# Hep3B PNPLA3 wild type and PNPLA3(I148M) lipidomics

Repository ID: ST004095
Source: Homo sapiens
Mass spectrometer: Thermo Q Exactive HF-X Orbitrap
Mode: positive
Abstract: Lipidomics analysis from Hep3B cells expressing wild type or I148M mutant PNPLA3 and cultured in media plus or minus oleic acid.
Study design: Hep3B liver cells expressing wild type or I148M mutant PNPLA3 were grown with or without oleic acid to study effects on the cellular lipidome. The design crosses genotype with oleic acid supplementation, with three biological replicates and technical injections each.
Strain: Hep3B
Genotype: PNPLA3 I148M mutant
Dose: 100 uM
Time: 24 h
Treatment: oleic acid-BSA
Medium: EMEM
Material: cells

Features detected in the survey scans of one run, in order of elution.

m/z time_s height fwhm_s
603.5340 1139 2.0e6 26
837.6362 1139 1.3e6 6
872.7446 1139 8.8e5 5
895.8108 1139 7.4e5 17
214.4783 1139 7.2e5 29
863.6507 1140 3.0e6 7
896.7103 1140 1.6e6 4
930.7530 1140 1.6e6 5
956.7687 1140 2.0e6 9
899.7547 1140 1.0e6 10
397.3460 1140 8.1e5 4
885.7752 1140 5.5e5 7
1495.0353 1141 5.2e6 19
688.5200 1141 8.1e5 169
367.3354 1142 5.4e6 5
992.8269 1142 3.6e6 5
1457.0202 1143 4.0e6 9
886.6962 1143 7.4e5 9
1520.0409 1143 5.8e5 10
922.8315 1143 5.8e5 19
313.1431 1143 5.6e5 89
711.6392 1143 5.5e5 7
239.1487 1143 5.3e5 277
297.2420 1143 5.1e5 9
771.6462 1144 6.4e6 8
949.7245 1144 3.9e6 9
787.6195 1144 1.7e6 7
822.7161 1144 1.6e6 7
467.4090 1144 1.3e6 6
966.7014 1144 1.0e6 11
982.7847 1144 9.9e5 10
789.6210 1144 6.1e5 13
854.7226 1145 6.2e6 5
725.6871 1145 1.2e6 20
1000.7977 1145 7.9e5 18
760.6725 1145 7.1e5 11
639.5817 1145 7.0e5 41
649.5186 1145 6.1e5 4
682.6161 1145 5.6e5 4
999.7406 1146 4.3e6 5
1021.7955 1146 3.3e6 4
813.6360 1146 3.2e6 9
493.4244 1146 3.1e6 6
848.7329 1146 2.8e6 9
383.3302 1146 2.6e6 5
1015.7142 1146 2.4e6 4
495.4406 1146 2.2e6 7
750.6962 1146 1.4e6 4
866.7785 1146 1.3e6 8
840.7630 1146 9.6e5 5
1050.8108 1146 7.8e5 4
619.5285 1146 7.6e5 7
546.2844 1146 7.4e5 21
1423.9597 1146 6.9e5 11
802.7644 1146 6.7e5 7
1439.9935 1146 6.5e5 11
743.6388 1146 6.0e5 13
714.6577 1146 5.1e5 34
521.4558 1147 5.8e6 9
892.7950 1147 5.7e6 11
973.7254 1147 4.5e6 4
1421.0111 1147 3.8e6 13
520.5083 1147 2.3e6 4
1392.9894 1147 2.1e6 9
989.6980 1147 2.0e6 4
1024.7968 1147 9.7e5 4
885.6938 1147 9.6e5 8
939.7388 1147 9.1e5 11
835.7550 1147 7.6e5 11
1541.3659 1147 5.7e5 4
1567.3804 1147 5.5e5 6
1402.9822 1147 1.6e6 11
911.7088 1147 1.1e6 11
804.7784 1148 3.3e6 5
759.6726 1148 1.3e6 113
679.6342 1148 5.8e5 22
906.8043 1148 5.2e5 11
205.0745 1148 5.0e5 36
1046.8167 1149 1.4e6 5
1483.0354 1149 1.0e6 6
811.9187 1149 6.6e5 4
625.5180 1149 5.2e5 12
1427.9926 1150 5.6e6 9
830.7237 1150 5.4e6 14
1449.9720 1150 2.3e6 8
1401.9775 1150 1.8e6 11
946.8348 1150 1.8e6 15
1422.0139 1150 1.2e6 11
994.8377 1150 8.9e5 5
835.6772 1150 6.4e5 13
873.6928 1151 7.3e6 8
889.6671 1151 2.8e6 8
570.4572 1151 2.0e6 342
246.1011 1151 1.2e6 286
822.7347 1151 1.0e6 8
861.7725 1151 7.5e5 8
285.2419 1151 6.0e5 28
932.7689 1152 5.7e6 9
547.4712 1152 5.4e6 12
526.4310 1152 1.9e6 322
1695.4428 1152 1.3e6 7
595.4709 1152 9.2e5 7
935.7783 1152 9.1e5 5
1644.4157 1152 7.7e5 6
889.7669 1152 7.6e5 6
1746.4647 1152 7.0e5 4
915.6829 1153 4.4e6 6
950.7780 1153 3.2e6 6
1669.4250 1153 8.1e5 7
937.8006 1153 7.9e5 8
394.3522 1153 7.9e5 19
688.6290 1153 7.2e5 20
877.7267 1153 6.9e5 5
1479.0107 1153 6.3e5 20
1266.1311 1153 5.7e5 6
659.5978 1153 5.5e5 13
223.6844 1153 5.0e5 5
1428.9973 1154 4.4e6 9
1449.0340 1154 1.1e6 12
1701.3991 1154 1.1e6 6
872.7079 1154 5.6e5 15
681.5948 1154 5.4e5 35
842.6752 1154 5.3e5 6
839.6515 1155 3.9e6 11
874.7486 1155 3.6e6 11
576.5063 1155 2.9e6 9
411.3614 1155 2.3e6 4
573.4869 1155 2.1e6 14
860.7705 1155 1.6e6 10
628.4988 1155 1.4e6 53
890.7775 1155 1.3e6 7
1619.4115 1155 1.2e6 6
1594.3995 1155 8.9e5 10
782.7162 1155 6.6e5 5
1454.0087 1155 4.8e6 10
519.4401 1155 2.9e6 9
659.5097 1155 7.8e5 15
468.3893 1155 7.5e5 289
755.6944 1155 5.7e5 4
1624.3678 1155 5.2e5 7
936.7413 1156 2.4e6 5
1475.9872 1156 2.1e6 8
603.4396 1156 1.7e6 4
1681.4074 1156 1.6e6 5
781.6116 1156 1.3e6 5
713.5498 1156 1.3e6 4
441.2987 1156 1.1e6 4
739.5669 1156 9.5e5 5
724.6797 1156 9.3e5 4
986.8835 1156 7.4e5 68
1646.4284 1156 7.1e5 8
885.6725 1157 5.3e6 5
901.6451 1157 2.0e6 6
1250.1373 1157 1.5e6 5
671.5025 1157 1.4e6 5
399.2516 1157 1.2e6 5
645.4877 1157 1.0e6 5
467.3148 1157 1.0e6 5
664.6955 1157 9.8e5 4
535.3772 1157 9.4e5 5
902.7756 1157 7.3e5 9
975.7404 1158 6.9e6 6
945.8214 1158 4.4e6 6
991.7133 1158 2.9e6 6
1026.8116 1158 1.8e6 6
939.7412 1158 1.5e6 5
619.5283 1158 1.3e6 5
1268.1598 1158 1.2e6 5
602.5217 1158 1.1e6 12
965.9100 1158 7.6e5 7
204.0975 1158 6.9e5 33
949.7246 1159 5.5e6 5
965.6990 1159 2.7e6 4
383.3301 1159 1.1e6 6
1267.1448 1159 9.0e5 8
420.3315 1159 5.5e5 16
1023.8173 1160 3.8e6 5
1001.7537 1160 2.0e6 7
886.7467 1160 1.9e6 8
599.5026 1160 1.6e6 9
913.7247 1160 9.9e5 5
1017.7292 1160 9.2e5 5
367.3354 1160 8.3e5 4
747.6624 1160 7.6e5 5
527.4340 1160 6.1e5 5
860.7307 1160 5.2e5 4
1497.0504 1161 3.7e6 19
865.6667 1161 2.5e6 6
1433.0211 1161 2.1e6 14
700.6056 1161 1.4e6 47
352.2452 1161 8.8e5 46
313.1426 1161 8.0e5 5
679.6334 1161 5.6e5 5
940.7954 1161 5.5e5 5
1565.4130 1162 8.8e5 4
915.6837 1163 6.7e6 9
877.7242 1163 2.8e6 8
545.4558 1163 2.3e6 7
900.7642 1163 2.0e6 18
994.8397 1163 1.9e6 5
1696.4453 1163 1.3e6 4
785.6621 1163 1.1e6 9
903.6448 1163 1.1e6 13
338.3413 1163 9.5e5 175
391.2835 1163 6.1e5 106
549.4871 1164 5.8e6 9
950.7787 1164 5.0e6 6
937.7770 1164 3.5e6 5
1722.4635 1164 2.8e6 7
895.6536 1164 1.6e6 5
1721.4581 1164 1.6e6 7
535.4718 1164 1.4e6 7
595.4711 1164 1.3e6 6
524.4751 1164 1.0e6 8
578.5209 1164 9.4e5 6
800.7123 1164 8.9e5 4
873.6930 1164 5.5e6 4
1747.4717 1164 3.8e6 5
1771.4756 1164 3.7e6 5
1459.0349 1164 3.3e6 13
214.4773 1164 2.6e6 20
889.6660 1164 2.2e6 4
966.8095 1164 1.4e6 12
1802.4485 1164 1.2e6 7
230.4390 1164 8.8e5 10
686.6567 1164 6.2e5 17
1823.5075 1165 6.3e6 5
921.6854 1165 3.0e6 5
754.6917 1165 3.0e6 6
913.6494 1165 3.0e6 5
962.8136 1165 2.9e6 8
963.8179 1165 2.9e6 6
718.6453 1165 2.7e6 91
930.0105 1165 2.5e6 7
623.5014 1165 2.0e6 7
886.9779 1165 1.6e6 5
902.6293 1165 1.4e6 6
912.7660 1165 1.3e6 8
496.4200 1165 1.2e6 6
223.6843 1165 9.6e5 7
920.2680 1165 9.2e5 5
812.6813 1165 8.9e5 14
1753.4344 1165 8.8e5 6
507.4403 1165 8.5e5 5
223.6900 1165 8.5e5 5
1797.4917 1166 4.9e6 5
912.6596 1166 4.4e6 6
928.9879 1166 4.2e6 5
621.4870 1166 4.2e6 5
649.5187 1166 3.3e6 7
921.8591 1166 2.6e6 6
523.4716 1166 2.3e6 8
1829.4646 1166 2.2e6 5
904.7461 1166 1.9e6 7
230.1879 1166 1.6e6 7
992.8263 1166 1.6e6 14
230.1946 1166 1.3e6 7
1828.4628 1166 1.1e6 8
230.4451 1166 9.5e5 8
246.2423 1166 9.3e5 40
1032.8937 1166 8.8e5 7
452.3938 1166 8.6e5 12
637.6230 1166 8.3e5 11
302.3047 1166 7.4e5 19
1735.4726 1166 6.5e5 5
822.7545 1167 4.8e6 5
862.7479 1167 1.0e6 12
1710.4617 1167 8.6e5 8
290.2684 1167 7.6e5 40
796.7380 1168 6.6e6 6
1849.5213 1168 1.7e6 5
704.6297 1168 1.4e6 206
1736.4774 1168 1.2e6 6
561.4868 1168 1.1e6 12
843.7299 1168 6.3e5 6
1022.8147 1169 6.8e6 5
958.7838 1169 2.9e6 6
1549.3892 1169 1.5e6 5
889.7682 1169 1.3e6 7
533.4558 1169 7.7e5 5
967.7133 1170 5.0e6 5
1002.8089 1170 3.1e6 6
1565.4107 1170 2.1e6 6
811.6764 1170 1.6e6 7
887.7080 1170 1.2e6 5
1485.0493 1170 1.0e6 4
1876.5401 1170 9.7e5 5
227.0698 1170 7.8e5 9
856.7381 1171 4.3e6 5
882.8093 1171 2.8e6 8
863.7095 1171 1.6e6 5
931.9154 1171 1.1e6 5
908.8228 1171 1.1e6 8
788.6134 1171 7.0e5 7
917.7991 1171 6.6e5 5
218.2111 1171 6.6e5 16
837.6929 1172 2.8e6 8
968.9127 1172 2.4e6 5
888.7632 1172 2.3e6 8
913.7245 1172 1.2e6 8
419.3150 1172 1.2e6 125
853.6659 1172 8.8e5 5
1028.9154 1172 7.4e5 4
787.6026 1172 7.0e5 7
893.8005 1172 6.5e5 4
977.7549 1173 3.0e6 7
383.3302 1173 3.0e6 5
952.8851 1173 1.6e6 4
969.8349 1173 1.6e6 14
951.8840 1173 1.6e6 5
993.7281 1173 1.3e6 5
1010.8165 1173 1.3e6 5
563.5033 1173 8.1e5 5
271.1513 1173 5.9e5 7
984.8028 1174 2.3e6 9
1451.9905 1174 1.4e6 7
996.8559 1174 8.7e5 9
1404.9994 1174 6.6e5 6
1421.0202 1174 4.9e6 10
1250.1373 1174 1.3e6 4
1028.8289 1174 8.9e5 5
239.1485 1174 7.1e5 7
688.5210 1174 7.1e5 10
891.6833 1175 7.2e6 6
926.7806 1175 6.4e6 5
571.4723 1175 3.0e6 6
1430.0101 1175 2.8e6 13
912.7999 1175 2.2e6 5
438.3783 1175 1.3e6 48
1479.0121 1175 1.2e6 8
1267.1596 1175 1.2e6 4
879.3301 1175 1.1e6 4
1749.4906 1176 5.4e6 5
1723.4744 1176 3.0e6 5
625.5186 1176 2.9e6 10
1754.4467 1176 1.7e6 4
1728.4314 1176 1.4e6 4
1852.5420 1176 1.0e6 4
1026.8339 1176 9.0e5 11
917.6978 1177 6.8e6 7
1775.5057 1177 5.7e6 5
952.7955 1177 5.6e6 8
665.6545 1177 4.2e6 208
1456.0252 1177 3.4e6 9
904.6696 1177 3.1e6 5
879.7421 1177 3.1e6 6
888.9733 1177 2.9e6 5
938.8168 1177 2.2e6 5
863.2889 1177 2.0e6 5
1781.4669 1177 1.9e6 4
889.9621 1177 1.9e6 4
878.3140 1177 1.8e6 7
599.5024 1177 1.7e6 6
905.6882 1177 1.6e6 5
864.2800 1177 1.4e6 4
854.7317 1177 1.4e6 8
1697.4600 1177 1.2e6 4
703.6545 1177 1.2e6 10
224.4446 1177 1.0e6 4
217.6845 1177 9.1e5 9
224.4392 1177 8.7e5 4
958.7842 1178 3.5e6 4
699.6027 1178 3.2e6 134
1801.5220 1178 3.2e6 4
597.4874 1178 2.9e6 7
1827.5324 1178 1.7e6 6
224.1879 1178 1.3e6 6
384.3254 1178 1.3e6 22
914.6480 1178 1.2e6 4
217.6900 1178 9.9e5 6
1480.0192 1178 8.5e5 8
928.7432 1179 5.4e6 6
979.8140 1179 2.3e6 3
651.5339 1179 1.7e6 6
1730.4413 1179 1.4e6 6
1478.0059 1179 1.2e6 12
1673.4595 1180 4.1e6 5
943.7143 1180 3.6e6 6
905.7571 1180 2.0e6 3
1647.4420 1180 1.6e6 4
282.2788 1180 9.1e5 116
1699.4742 1181 6.9e6 8
984.8760 1181 6.6e6 169
841.6673 1181 5.8e6 6
877.7668 1181 3.6e6 8
813.9094 1181 2.2e6 9
520.5085 1181 2.1e6 4
827.6534 1181 1.9e6 6
851.7527 1181 1.8e6 5
1499.0639 1181 1.6e6 23
814.9026 1181 1.2e6 4
799.6778 1182 7.6e6 6
821.6501 1182 3.0e6 4
815.6527 1182 2.2e6 5
1602.3828 1182 2.1e6 5
1712.4785 1182 2.0e6 6
1738.4917 1182 1.9e6 6
964.9072 1182 1.4e6 6
1571.4132 1182 7.1e6 5
205.1807 1182 1.5e6 6
